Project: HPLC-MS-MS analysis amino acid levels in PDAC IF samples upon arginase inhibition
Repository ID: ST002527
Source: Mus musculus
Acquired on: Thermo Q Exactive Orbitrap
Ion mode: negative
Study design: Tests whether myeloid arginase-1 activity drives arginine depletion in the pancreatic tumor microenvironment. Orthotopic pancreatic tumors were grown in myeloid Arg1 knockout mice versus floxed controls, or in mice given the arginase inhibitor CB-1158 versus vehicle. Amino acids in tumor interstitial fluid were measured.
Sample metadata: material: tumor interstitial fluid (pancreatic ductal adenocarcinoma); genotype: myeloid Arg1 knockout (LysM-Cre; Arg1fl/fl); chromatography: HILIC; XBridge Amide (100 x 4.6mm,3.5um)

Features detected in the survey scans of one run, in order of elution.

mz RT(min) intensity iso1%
255.2466 5.60 3.7e4 -
120.0568 5.60 3.6e4 -
117.9287 5.60 3.4e4 -
156.0053 5.60 3.4e4 -
188.9728 5.60 3.2e4 -
71.0503 5.60 3.1e4 -
335.0906 5.60 2.9e4 -
197.0432 5.62 1.4e5 -
323.0776 5.62 1.3e5 -
278.1530 5.62 1.2e5 -
117.9969 5.62 1.2e5 -
175.0977 5.62 1.1e5 -
313.2387 5.62 1.0e5 -
287.0020 5.62 5.8e4 -
192.9907 5.62 5.3e4 -
231.0638 5.62 4.6e4 -
138.9875 5.62 4.5e4 -
303.1815 5.62 4.5e4 -
191.1078 5.62 4.1e4 -
321.1015 5.62 4.0e4 -
243.0275 5.62 3.8e4 -
172.9989 5.62 3.8e4 -
124.9993 5.62 3.8e4 -
357.1743 5.62 3.7e4 -
299.0061 5.62 2.6e4 -
97.0407 5.62 2.6e4 -
398.2666 5.65 4.1e5 20
145.0871 5.65 3.0e5 -
454.2929 5.65 2.4e5 24
451.3069 5.65 1.6e5 31
260.0599 5.65 1.0e5 -
286.0487 5.65 7.5e4 -
141.0121 5.65 7.3e4 -
217.0482 5.65 6.2e4 -
416.1931 5.65 4.8e4 -
132.9544 5.65 4.2e4 -
208.9992 5.65 3.5e4 -
99.0199 5.65 2.7e4 -
401.2411 5.67 2.5e5 -
92.9280 5.67 1.6e5 -
108.9020 5.67 8.8e4 -
119.9470 5.67 6.3e4 -
237.0083 5.67 5.1e4 -
126.0322 5.67 4.6e4 -
156.9842 5.67 4.4e4 -
96.0092 5.67 4.3e4 -
391.9781 5.67 4.1e4 -
143.9916 5.67 3.3e4 -
140.9718 5.67 3.0e4 -
141.0244 5.67 3.0e4 -
464.3151 5.69 9.4e5 26
136.9915 5.69 4.4e5 -
309.0617 5.69 2.7e5 -
391.2858 5.69 2.4e5 26
356.1037 5.69 1.0e5 -
329.1907 5.69 9.9e4 -
208.9759 5.69 8.1e4 -
332.0593 5.69 7.5e4 -
213.0121 5.69 6.9e4 -
299.0523 5.69 5.5e4 -
319.1039 5.69 5.4e4 -
362.0889 5.69 4.8e4 -
333.1979 5.69 4.1e4 -
142.0410 5.69 3.7e4 -
92.0256 5.69 3.7e4 -
119.0308 5.69 2.9e4 -
399.0075 5.69 2.8e4 -
121.0140 5.69 2.3e4 -
111.0089 5.72 4.0e5 -
116.0517 5.72 1.1e5 -
109.0408 5.72 1.0e5 -
418.1717 5.72 1.0e5 -
210.9904 5.72 9.6e4 -
420.1694 5.72 9.5e4 -
208.9942 5.72 7.7e4 -
259.0224 5.72 6.5e4 -
418.0177 5.72 4.6e4 -
441.2418 5.72 4.0e4 -
341.2452 5.72 3.6e4 -
233.0405 5.72 3.6e4 -
255.2462 5.72 3.5e4 -
159.9394 5.72 3.4e4 -
296.0826 5.72 3.2e4 -
122.0725 5.72 3.1e4 -
105.9604 5.72 2.9e4 -
200.0201 5.72 2.9e4 -
215.0926 5.72 2.6e4 -
465.2863 5.74 3.6e5 26
462.2994 5.77 3.7e5 24
347.0260 5.77 3.2e5 12
91.0303 5.77 2.6e5 -
122.0248 5.77 1.1e5 -
85.0047 5.77 1.0e5 -
129.0304 5.77 6.3e4 -
450.3000 5.77 5.5e4 -
405.2652 5.77 5.0e4 -
212.9873 5.77 4.5e4 -
233.0424 5.77 3.8e4 -
140.0355 5.77 2.9e4 -
65.0163 5.77 2.8e4 -
417.2854 5.77 2.6e4 -
146.0460 5.77 2.5e4 -
219.0147 5.79 3.8e5 9
333.1195 5.79 3.5e5 -
419.2209 5.79 4.6e4 -
123.0565 5.79 4.1e4 -
241.1063 5.79 2.7e4 -
311.2230 5.81 4.4e5 21
211.0014 5.81 5.8e4 -
445.1873 5.81 3.0e4 -
383.2444 5.84 5.3e5 23
197.0224 5.84 2.6e5 -
156.9124 5.84 2.0e5 -
460.2838 5.84 1.3e5 -
186.0562 5.84 1.1e5 -
112.9225 5.84 6.2e4 -
365.0364 5.84 4.7e4 -
147.0452 5.84 4.7e4 -
299.2593 5.84 4.3e4 -
398.0318 5.84 4.2e4 -
209.0676 5.84 3.3e4 -
192.0828 5.84 2.8e4 -
148.0439 5.84 2.7e4 -
283.2480 5.84 2.5e4 -
200.1294 5.86 3.7e5 10
161.0456 5.86 2.4e5 -
263.0408 5.86 2.2e5 -
329.2338 5.86 1.2e5 -
308.1003 5.86 1.2e5 -
293.0548 5.86 1.0e5 -
199.0194 5.86 9.4e4 -
374.1459 5.86 8.7e4 -
320.1751 5.86 7.7e4 -
173.0821 5.86 6.9e4 -
187.0615 5.86 5.5e4 -
127.0038 5.86 3.2e4 -
155.1079 5.86 2.7e4 -
261.0255 5.86 2.4e4 -
165.0558 5.89 5.1e5 9
211.1341 5.89 1.4e5 -
176.0718 5.89 1.3e5 -
339.0726 5.89 1.1e5 -
221.0668 5.89 8.3e4 -
228.0516 5.89 7.3e4 -
284.0557 5.89 6.9e4 -
300.2003 5.89 5.9e4 -
434.2669 5.89 4.4e4 -
321.0833 5.89 4.0e4 -
306.1592 5.89 3.6e4 -
157.0142 5.89 3.3e4 -
189.1134 5.89 2.9e4 -
147.0664 5.91 1.5e5 -
149.0245 5.91 5.5e4 -
185.0750 5.91 3.6e4 -
143.0463 5.91 3.4e4 -
162.0773 5.91 3.0e4 -
343.2855 5.91 2.8e4 -
478.2945 5.93 3.3e5 24
476.2787 5.93 3.0e5 26
466.3309 5.93 1.9e5 23
291.0359 5.93 5.4e4 -
257.0786 5.93 4.6e4 -
299.2231 5.93 4.3e4 -
335.2231 5.93 3.1e4 -
323.2231 5.93 3.1e4 -
371.1572 5.93 3.0e4 -
193.0719 5.93 2.9e4 -
307.2645 5.93 2.6e4 -
452.2786 5.96 6.1e5 21
369.2288 5.96 5.1e5 21
179.0351 5.96 2.1e5 19
151.0514 5.96 1.4e5 -
298.1847 5.96 1.1e5 -
115.0595 5.96 4.4e4 -
345.1558 5.96 4.3e4 -
187.0282 5.96 3.0e4 -
353.2337 5.98 4.2e5 23
157.0871 5.98 3.2e5 -
438.2997 5.98 2.0e5 -
198.1137 5.98 1.8e5 -
211.0725 5.98 1.2e5 -
159.0300 5.98 5.1e4 -
178.0671 5.98 5.0e4 -
119.0395 5.98 2.5e4 -
228.1605 6.00 2.5e5 -
295.0459 6.00 2.1e5 -
229.1445 6.00 1.2e5 -
151.0401 6.00 1.1e5 -
156.9978 6.00 6.5e4 -
199.0976 6.00 5.2e4 -
389.2104 6.00 5.0e4 -
287.0887 6.00 4.8e4 -
219.0074 6.00 4.3e4 -
233.0187 6.00 3.6e4 -
289.1657 6.00 3.3e4 -
159.9925 6.00 2.5e4 -
353.1108 6.03 1.1e5 -
185.0821 6.03 8.9e4 -
304.0787 6.03 8.0e4 -
405.2055 6.03 6.3e4 -
